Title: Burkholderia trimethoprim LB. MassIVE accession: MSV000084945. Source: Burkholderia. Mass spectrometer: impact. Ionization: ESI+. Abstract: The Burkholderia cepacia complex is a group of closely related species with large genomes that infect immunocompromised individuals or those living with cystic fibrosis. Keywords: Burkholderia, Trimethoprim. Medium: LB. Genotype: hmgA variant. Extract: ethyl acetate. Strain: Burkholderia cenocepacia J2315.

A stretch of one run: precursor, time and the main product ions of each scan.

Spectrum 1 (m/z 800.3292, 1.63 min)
541.2123:8
540.7144:18
540.2131:26
410.1545:9
345.0754:10
283.1071:4
281.0993:5
280.0969:100
261.1237:4

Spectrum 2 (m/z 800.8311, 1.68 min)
541.2136:6
540.7161:14
540.2134:20
410.6553:5
410.1551:10
345.0764:7
283.1038:5
281.1010:5
280.0970:100

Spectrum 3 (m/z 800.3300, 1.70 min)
541.2137:6
540.7137:14
540.2129:18
410.1549:10
345.0767:6
281.0987:7
280.0972:100

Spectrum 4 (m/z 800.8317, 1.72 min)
541.2129:7
540.7131:18
540.2117:27
410.6539:6
410.1530:9
363.0856:6
345.0746:7
283.1056:4
281.0995:7
280.0964:100

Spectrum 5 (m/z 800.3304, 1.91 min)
541.2140:6
540.7141:15
540.2125:21
410.6568:4
410.1548:9
281.0991:8
280.0967:100

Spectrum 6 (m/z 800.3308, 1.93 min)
541.2143:6
540.7136:14
540.2118:22
410.6549:4
410.1547:8
281.0989:7
280.0966:100

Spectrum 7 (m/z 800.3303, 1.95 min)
540.7153:10
540.2137:15
410.1551:6
281.0994:8
280.0970:100

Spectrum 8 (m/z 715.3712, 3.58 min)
524.2465:7
523.2449:22
506.2361:17
505.2336:66
332.1225:6
331.1176:48
314.1107:11
313.1074:100
296.1003:12
295.0967:99

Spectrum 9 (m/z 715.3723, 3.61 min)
523.2432:21
506.2361:18
505.2332:61
332.1203:7
331.1183:48
314.1111:12
313.1074:93
296.0989:16
295.0964:100
267.1034:6

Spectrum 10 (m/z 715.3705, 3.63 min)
523.2440:22
506.2362:19
505.2337:77
332.1212:7
331.1186:49
314.1112:13
313.1070:98
296.0995:10
295.0966:100
249.0910:7

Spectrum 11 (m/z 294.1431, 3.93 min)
294.1419:100
292.1247:6
193.1392:5
102.0916:4
84.9593:14

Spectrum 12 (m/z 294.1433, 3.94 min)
294.1419:100
292.1265:6
193.1385:12
102.0907:10
84.9600:7

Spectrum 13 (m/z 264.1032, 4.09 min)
264.1036:100
245.1276:7
219.0912:13
199.0614:5
169.0561:5
160.0523:5
154.0725:5
120.0808:7
91.0537:4

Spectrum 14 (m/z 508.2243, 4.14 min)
386.1624:8
267.1103:100
265.1054:5
264.1021:74
245.1292:9

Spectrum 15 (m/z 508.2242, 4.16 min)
386.6648:5
386.1621:7
268.1132:5
267.1107:100
265.1044:5
264.1022:76
245.1286:6

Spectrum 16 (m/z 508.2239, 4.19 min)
386.1607:10
267.1104:100
265.1029:6
264.1020:87
245.1302:8

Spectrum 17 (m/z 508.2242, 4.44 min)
386.1620:7
283.0759:6
267.1106:100
265.1046:5
264.1022:81
245.1288:8

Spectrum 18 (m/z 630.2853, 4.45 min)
386.6645:10
386.1613:30
347.1078:9
265.1044:5
264.1016:100

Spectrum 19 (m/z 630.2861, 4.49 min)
386.6636:15
386.1619:27
347.1053:6
265.1041:6
264.1017:100
245.1284:4

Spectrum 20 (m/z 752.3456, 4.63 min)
508.7252:10
508.2231:13
386.6645:6
386.1623:12
265.1040:6
264.1017:100

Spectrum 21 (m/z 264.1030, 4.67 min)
264.1017:44
262.0980:13
248.0945:9
217.0758:6
183.0527:6
182.0493:100
165.0220:11
134.0463:22

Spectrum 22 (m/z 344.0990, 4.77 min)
344.0982:100
335.0927:15
191.0445:15
142.0515:10
139.0841:31
106.9985:10

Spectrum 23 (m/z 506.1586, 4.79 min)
345.0959:23
345.0611:5
344.0985:100
335.0916:9
307.1140:15
279.0661:14
261.0031:6
240.0866:6
229.1537:5
195.0612:9

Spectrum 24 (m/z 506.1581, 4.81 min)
345.0974:22
345.0605:7
344.0985:100
335.0925:13
307.1138:23
279.0659:17
261.0039:7
240.0855:13
229.1538:8
195.0623:12

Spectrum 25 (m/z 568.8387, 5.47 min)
568.8382:47
468.2457:9
339.2033:8
231.1165:12
230.1136:100
228.1714:5
226.1191:19
213.0884:8
133.0603:5
70.0650:21

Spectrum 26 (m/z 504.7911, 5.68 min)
504.7901:5
468.2444:6
339.2035:7
231.1164:9
230.1136:100
226.1186:14
213.0855:9
72.0807:4
70.0650:18

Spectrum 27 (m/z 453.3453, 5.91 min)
228.1781:14
227.1751:100
182.1537:7
114.0906:5
86.0959:16

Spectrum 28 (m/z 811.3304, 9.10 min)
426.1585:6
425.1551:32
410.1656:22
409.1618:100

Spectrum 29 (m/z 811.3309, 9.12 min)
426.1586:7
425.1553:31
410.1653:21
409.1616:100

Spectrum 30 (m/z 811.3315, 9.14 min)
426.1601:8
425.1565:30
410.1656:22
409.1619:100
234.0646:5

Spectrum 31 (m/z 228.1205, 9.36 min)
217.1133:100
208.1081:47
158.0488:16
140.0379:15

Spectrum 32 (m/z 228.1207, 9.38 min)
217.1132:100
209.0986:13
208.1085:45
192.0902:12
164.0382:16
158.0488:24
140.0372:30

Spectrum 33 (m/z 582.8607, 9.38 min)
582.8571:66
405.2412:7
404.7397:24
404.2387:45
396.2346:15
395.7337:48
395.2330:100
376.2585:4

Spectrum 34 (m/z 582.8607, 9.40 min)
582.8573:61
405.2397:6
404.7398:22
404.2369:50
396.2350:13
395.7339:45
395.2315:100
376.2585:7

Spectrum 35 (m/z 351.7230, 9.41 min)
351.7210:100
342.7164:11
217.1132:50
208.1076:19

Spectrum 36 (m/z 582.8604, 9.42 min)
582.8585:70
405.2421:8
404.7405:25
404.2380:49
396.2356:13
395.7348:52
395.2330:100
376.2607:8

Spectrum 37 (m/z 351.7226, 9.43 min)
351.7222:100
343.2195:9
342.7154:24
217.1132:53
208.1076:20

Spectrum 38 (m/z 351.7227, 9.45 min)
351.7213:100
343.2173:9
342.7161:20
217.1141:45
208.1088:15

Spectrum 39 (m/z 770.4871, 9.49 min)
583.3609:17
582.8593:24
404.2384:16
399.2448:18
398.2415:100
395.7347:15
395.2332:33
393.2863:26
377.2630:14
376.2598:48

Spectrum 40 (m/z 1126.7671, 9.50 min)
752.5145:9
751.5108:21
377.2625:21
376.2593:100

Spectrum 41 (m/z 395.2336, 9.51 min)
395.2331:93
378.2653:6
377.2631:48
376.2600:100
303.1898:13
302.1864:50
293.1866:10
292.2021:10
275.1761:17
217.1135:8

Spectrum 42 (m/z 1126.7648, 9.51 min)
752.5148:10
751.5121:22
377.2630:22
376.2598:100

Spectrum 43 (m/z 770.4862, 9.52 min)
583.3602:19
582.8586:25
404.2383:18
399.2446:18
398.2417:100
395.7346:20
395.2332:41
393.2864:24
377.2634:12
376.2600:44

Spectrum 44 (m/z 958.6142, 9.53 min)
770.9890:10
770.4860:10
583.8629:31
583.3602:62
582.8585:100
404.7403:26
404.2393:50
396.2365:12
395.7354:45
395.2333:80

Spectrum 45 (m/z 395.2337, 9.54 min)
395.2331:77
378.2662:6
377.2631:43
376.2596:100
303.1900:10
302.1867:40
293.1880:9
292.2023:10
275.1758:16
209.1285:6

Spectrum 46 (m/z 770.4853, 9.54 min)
583.3600:13
582.8593:17
404.2384:12
399.2444:18
398.2418:100
395.7350:12
395.2329:25
393.2866:25
377.2629:13
376.2601:46

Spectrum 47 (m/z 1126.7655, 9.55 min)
752.5150:10
751.5125:23
377.2634:21
376.2597:100

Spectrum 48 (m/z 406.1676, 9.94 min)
406.1667:100
387.1919:52
331.1312:36
175.0157:60
147.1171:18
106.9980:22

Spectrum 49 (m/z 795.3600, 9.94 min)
795.3593:12
410.1779:18
409.1743:100

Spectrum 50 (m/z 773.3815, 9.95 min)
773.3815:4
388.1973:21
387.1930:88
332.1336:16
331.1306:100
275.0683:7
231.0781:6
175.0153:11

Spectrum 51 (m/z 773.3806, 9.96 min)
388.1983:17
387.1933:90
332.1345:14
331.1311:100
275.0679:7
231.0787:6
175.0154:13

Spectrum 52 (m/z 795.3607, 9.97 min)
795.3599:11
410.1781:20
409.1747:100

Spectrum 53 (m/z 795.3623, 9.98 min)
795.3602:11
410.1769:19
409.1747:100

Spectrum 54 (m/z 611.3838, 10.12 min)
611.3828:59
361.1904:15
344.1820:17
343.1794:100
326.1727:13
325.1685:75
324.1418:24
309.2030:7
307.1577:11
155.0313:8

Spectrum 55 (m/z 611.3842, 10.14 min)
611.3821:69
361.1900:16
344.1848:16
343.1794:100
326.1724:14
325.1688:85
324.1422:16
309.2038:7
307.1584:12
119.0853:9

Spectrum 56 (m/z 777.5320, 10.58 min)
777.5284:35
409.2452:24
408.2422:100
392.2771:14

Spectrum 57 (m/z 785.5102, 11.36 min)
467.2968:24
466.2924:100
326.2780:18
325.2740:91
294.2802:8
216.0621:4

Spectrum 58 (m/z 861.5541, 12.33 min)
861.5497:40
451.2558:23
450.2522:100
390.2312:15

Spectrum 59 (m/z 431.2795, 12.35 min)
413.3087:19
412.3047:64
394.2931:11
391.2345:28
390.2318:100
336.2208:13
318.2098:19
263.2365:9
90.0551:40

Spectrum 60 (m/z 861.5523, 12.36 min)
861.5499:40
451.2557:24
450.2524:100
390.2312:13

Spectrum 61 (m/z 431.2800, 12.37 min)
413.3076:12
412.3061:49
391.2336:20
390.2306:100
336.2206:12
318.2085:11
90.0551:30

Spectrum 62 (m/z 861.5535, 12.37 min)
861.5496:40
451.2566:26
450.2523:100
390.2318:14

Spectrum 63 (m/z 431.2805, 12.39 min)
412.3065:74
391.2375:41
390.2320:100
90.0546:47

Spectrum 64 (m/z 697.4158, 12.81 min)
697.4134:100
349.2557:4
348.2539:12
166.0865:16
120.0811:7

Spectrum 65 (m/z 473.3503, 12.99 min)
473.3495:22
359.2108:15
322.7278:37
322.2261:100
285.1739:12
267.1627:16
223.0485:21
217.1269:18
131.0016:19
112.0277:28

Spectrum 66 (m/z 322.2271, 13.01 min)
322.2262:100
303.1858:15
285.2427:9
285.1737:21
267.1633:35
223.0493:10
217.1268:34
149.0116:15
131.0012:47
112.0275:11

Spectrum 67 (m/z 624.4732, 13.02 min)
622.0294:8
474.3528:10
473.8506:30
473.3487:49
359.2100:7
325.2349:69
323.2293:12
322.7284:33
322.2265:100
217.1270:30

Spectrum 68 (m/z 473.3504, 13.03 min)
473.3486:18
359.2110:13
322.7280:39
322.2261:100
285.1727:13
267.1625:13
223.0487:20
217.1273:21
131.0020:18
112.0277:30

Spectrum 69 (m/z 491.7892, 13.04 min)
341.6682:9
341.1670:39
340.6642:100
316.0961:6
298.0857:22
247.0746:12
242.1282:6
229.0653:20
217.0970:6
105.0704:11

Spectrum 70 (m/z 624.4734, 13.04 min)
622.0289:21
473.8503:17
473.3495:33
326.2386:12
325.2347:100
323.2551:17
322.7275:22
322.2264:60
321.2413:19
217.1273:18

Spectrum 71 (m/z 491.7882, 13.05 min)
341.6676:10
341.1660:37
340.6642:100
316.0981:9
298.0862:16
247.0756:8
229.0651:15
217.0965:7
191.1169:5
105.0694:7

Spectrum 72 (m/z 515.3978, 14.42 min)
515.3967:23
387.2420:9
350.7586:41
350.2575:90
313.2050:8
295.1953:11
231.1433:41
223.0481:32
131.0012:11
112.0280:100

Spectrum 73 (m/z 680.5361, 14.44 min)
516.3990:17
515.8973:49
515.3955:77
354.2707:12
353.2660:84
351.2605:8
350.7595:39
350.2572:100
231.1425:88
112.0279:18

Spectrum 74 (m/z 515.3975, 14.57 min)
515.3955:41
387.2427:18
350.7598:40
350.2571:100
313.2060:13
295.1941:19
231.1429:37
223.0489:22
131.0013:12
112.0278:23

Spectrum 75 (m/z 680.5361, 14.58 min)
516.3993:11
515.8981:31
515.3965:45
354.2703:13
353.2663:88
351.2610:12
350.7597:44
350.2579:100
231.1431:18

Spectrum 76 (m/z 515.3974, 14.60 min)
515.3960:33
387.2416:16
350.7591:42
350.2576:100
313.2056:12
295.1946:18
231.1430:37
223.0492:21
131.0014:12
112.0278:27

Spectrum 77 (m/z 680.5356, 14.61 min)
516.3990:10
515.8973:27
515.3959:41
354.2696:15
353.2662:93
351.2605:11
350.7596:41
350.2578:100
231.1430:17

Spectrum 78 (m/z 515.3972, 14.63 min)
515.3952:36
387.2419:17
350.7589:44
350.2572:100
313.2041:10
295.1943:17
231.1428:36
223.0488:21
131.0014:13
112.0278:28

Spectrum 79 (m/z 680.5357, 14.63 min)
516.3985:10
515.8973:27
515.3954:41
354.2690:16
353.2657:97
351.2606:11
350.7588:42
350.2571:100
231.1424:16

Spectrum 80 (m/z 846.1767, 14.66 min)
516.3990:8
515.8974:23
515.3959:35
351.2608:11
350.7594:42
350.2576:100

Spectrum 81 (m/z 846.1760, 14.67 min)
516.3992:7
515.8979:22
515.3959:34
351.2607:10
350.7594:41
350.2578:100

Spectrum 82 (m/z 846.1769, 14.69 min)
516.3993:8
515.8983:24
515.3962:37
351.2611:10
350.7595:41
350.2580:100

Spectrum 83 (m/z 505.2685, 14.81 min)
505.2677:42
218.1294:5
162.0690:5
138.0495:19
137.0562:6
136.0525:100
124.1121:26
123.1154:7

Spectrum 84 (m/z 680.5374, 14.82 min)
516.3995:11
515.8975:30
515.3967:53
387.2420:5
354.2706:18
353.2663:100
351.2599:8
350.7595:31
350.2579:93
231.1430:17

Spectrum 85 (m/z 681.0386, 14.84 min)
515.8992:16
515.3952:25
354.2687:9
353.2663:100
351.2603:5
350.7597:14
350.2585:32
231.1423:5

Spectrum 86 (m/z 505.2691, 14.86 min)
505.2678:35
218.1290:6
138.0488:15
137.0558:8
136.0523:100
124.1117:26
123.1173:11

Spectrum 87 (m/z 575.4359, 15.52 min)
575.4344:23
343.2158:20
326.2096:12
325.2054:84
308.1977:13
307.1946:100

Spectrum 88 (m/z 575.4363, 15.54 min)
575.4335:21
344.2178:4
343.2160:19
326.2084:12
325.2043:73
308.1977:16
307.1942:100

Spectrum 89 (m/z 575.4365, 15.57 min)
575.4327:23
344.2194:5
343.2155:26
326.2084:15
325.2050:87
308.1983:18
307.1944:100

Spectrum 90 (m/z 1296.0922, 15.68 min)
1296.0872:27
1294.5835:31
1294.0820:43
1293.5806:79
1293.0782:67
1292.5775:37
975.4331:17
974.9312:16
660.2897:38
659.2874:100

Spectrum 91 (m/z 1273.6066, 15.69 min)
1273.6012:32
639.3115:7
638.3082:34
637.3051:100
581.2423:13

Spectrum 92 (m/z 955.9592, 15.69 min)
639.3105:7
638.3078:37
637.3043:100
582.2463:10
581.2419:30

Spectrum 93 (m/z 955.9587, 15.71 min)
639.3102:7
638.3073:35
637.3040:100
582.2454:10
581.2419:33

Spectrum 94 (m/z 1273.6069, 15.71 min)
1273.6014:31
639.3106:7
638.3076:36
637.3046:100
581.2416:14

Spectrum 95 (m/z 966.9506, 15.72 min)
966.9434:74
661.2950:5
660.2891:27
659.2855:68
654.3289:7
639.3086:6
638.3068:37
637.3041:100
582.2445:10
581.2426:29

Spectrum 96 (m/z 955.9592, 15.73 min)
639.3116:7
638.3088:36
637.3049:100
582.2463:11
581.2429:34

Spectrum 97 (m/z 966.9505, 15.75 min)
966.9478:85
661.2954:8
660.2911:27
659.2871:81
654.3315:5
639.3127:10
638.3081:40
637.3049:100
582.2467:12
581.2436:33

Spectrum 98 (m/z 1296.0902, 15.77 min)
1296.0863:33
1294.0857:11
1293.5853:16
1293.0803:12
978.4387:12
977.9376:19
977.4367:16
660.2903:36
659.2875:100
637.3065:9

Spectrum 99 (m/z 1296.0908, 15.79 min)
1296.0875:36
1294.0931:11
1293.5850:16
1293.0833:10
978.4404:13
977.9390:20
977.4366:18
660.2903:36
659.2875:100
637.3052:9

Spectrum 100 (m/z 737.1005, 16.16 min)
558.4467:4
557.9461:10
557.4436:14
382.3015:8
381.2982:100
378.7920:12
378.2897:27

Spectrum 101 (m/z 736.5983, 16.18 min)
558.4460:8
557.9453:19
557.4435:27
382.3017:19
381.2978:100
379.2925:7
378.7911:26
378.2894:54
245.1587:6

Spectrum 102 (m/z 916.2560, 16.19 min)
736.5964:4
558.4470:11
557.9448:29
557.4435:41
379.2928:14
378.7912:45
378.2897:100

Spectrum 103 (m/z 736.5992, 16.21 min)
558.4456:8
557.9448:21
557.4432:27
382.3016:18
381.2979:100
379.2920:8
378.7908:28
378.2894:60
245.1586:7

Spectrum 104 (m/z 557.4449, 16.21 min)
557.4432:73
415.2729:19
378.7912:40
378.2895:100
341.2368:15
323.2261:21
245.1587:77
223.0498:24
197.1290:12
112.0277:31

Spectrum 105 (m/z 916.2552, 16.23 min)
558.4469:11
557.9446:29
557.4432:42
379.2928:13
378.7912:47
378.2893:100

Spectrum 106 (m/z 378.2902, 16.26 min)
378.2888:100
359.3167:6
341.3054:14
341.2361:7
323.2256:12
267.2674:9
131.0011:14
112.0274:6
95.0854:7
85.1010:5

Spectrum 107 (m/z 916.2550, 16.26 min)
558.4449:12
557.9437:30
557.4420:43
379.2917:12
378.7907:46
378.2890:100

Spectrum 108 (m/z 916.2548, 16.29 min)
736.5979:4
558.4457:12
557.9445:34
557.4424:43
379.2921:13
378.7913:45
378.2892:100

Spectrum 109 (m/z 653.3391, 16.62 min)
653.3365:100
597.2746:7
447.1703:6
367.2018:11
353.1876:5
311.1427:7
255.0782:6
244.0777:16
126.0318:9

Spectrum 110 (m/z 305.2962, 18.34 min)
305.2951:100
136.0990:5
124.0945:4
123.0916:55
122.0836:11

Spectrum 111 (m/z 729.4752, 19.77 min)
729.4707:61
565.4824:7
415.2222:7
195.0028:100
120.9663:12
95.0856:7
83.0850:5

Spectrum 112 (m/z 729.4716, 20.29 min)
729.4689:55
195.0025:100
120.9650:5
119.0855:6
81.0698:5

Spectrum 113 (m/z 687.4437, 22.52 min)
687.4419:14
685.4341:100

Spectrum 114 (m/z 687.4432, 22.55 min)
687.4431:17
685.4346:100

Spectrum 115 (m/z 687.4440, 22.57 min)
687.4427:15
685.4354:100

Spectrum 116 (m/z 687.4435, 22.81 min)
687.4399:13
685.4350:100
550.4890:6
549.4874:13
